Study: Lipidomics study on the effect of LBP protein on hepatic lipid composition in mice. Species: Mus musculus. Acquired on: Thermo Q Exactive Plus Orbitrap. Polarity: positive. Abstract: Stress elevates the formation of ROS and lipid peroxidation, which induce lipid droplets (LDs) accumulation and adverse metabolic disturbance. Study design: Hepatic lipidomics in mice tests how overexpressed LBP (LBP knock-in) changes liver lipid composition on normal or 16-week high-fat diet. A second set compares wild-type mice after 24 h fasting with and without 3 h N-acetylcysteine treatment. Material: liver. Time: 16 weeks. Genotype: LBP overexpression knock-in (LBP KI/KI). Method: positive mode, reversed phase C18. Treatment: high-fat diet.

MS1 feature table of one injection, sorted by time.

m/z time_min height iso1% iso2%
786.604 5.76 4.2e5 45 -
806.574 5.76 4.2e5 49 -
810.605 5.76 4.2e5 49 -
326.343 5.76 3.8e5 24 -
784.589 5.76 2.7e5 51 -
808.587 5.76 1.7e5 - -
684.566 5.76 9.8e4 - -
870.759 5.76 8.6e4 - -
923.795 5.76 7.4e4 - -
495.491 5.78 2.0e5 - -
431.181 5.78 1.2e5 - -
362.867 5.78 7.3e4 - -
820.554 5.80 7.3e4 - -
640.539 5.85 8.2e4 - -
702.218 5.90 4.1e5 66 49
580.437 5.90 9.9e4 - -
884.548 5.94 3.3e5 56 -
385.275 5.94 1.4e5 - -
889.504 5.94 1.1e5 - -
774.568 5.96 1.2e5 - -
352.359 5.96 8.3e4 - -
772.553 6.01 1.6e5 44 -
790.563 6.03 2.1e5 53 -
796.552 6.08 1.2e5 48 -
312.327 6.10 5.8e5 24 -
649.664 6.10 3.0e5 - -
371.317 6.10 2.4e5 - -
340.322 6.10 8.2e4 - -
422.296 6.12 4.5e5 24 -
697.662 6.12 4.0e5 51 -
383.401 6.12 2.3e5 - -
376.299 6.12 1.9e5 29 -
438.268 6.12 1.5e5 - -
558.272 6.12 1.4e5 - -
624.451 6.12 1.2e5 - -
798.568 6.12 1.2e5 53 -
303.306 6.12 1.0e5 - -
816.578 6.12 9.9e4 - -
452.397 6.12 9.4e4 - -
350.255 6.12 9.1e4 - -
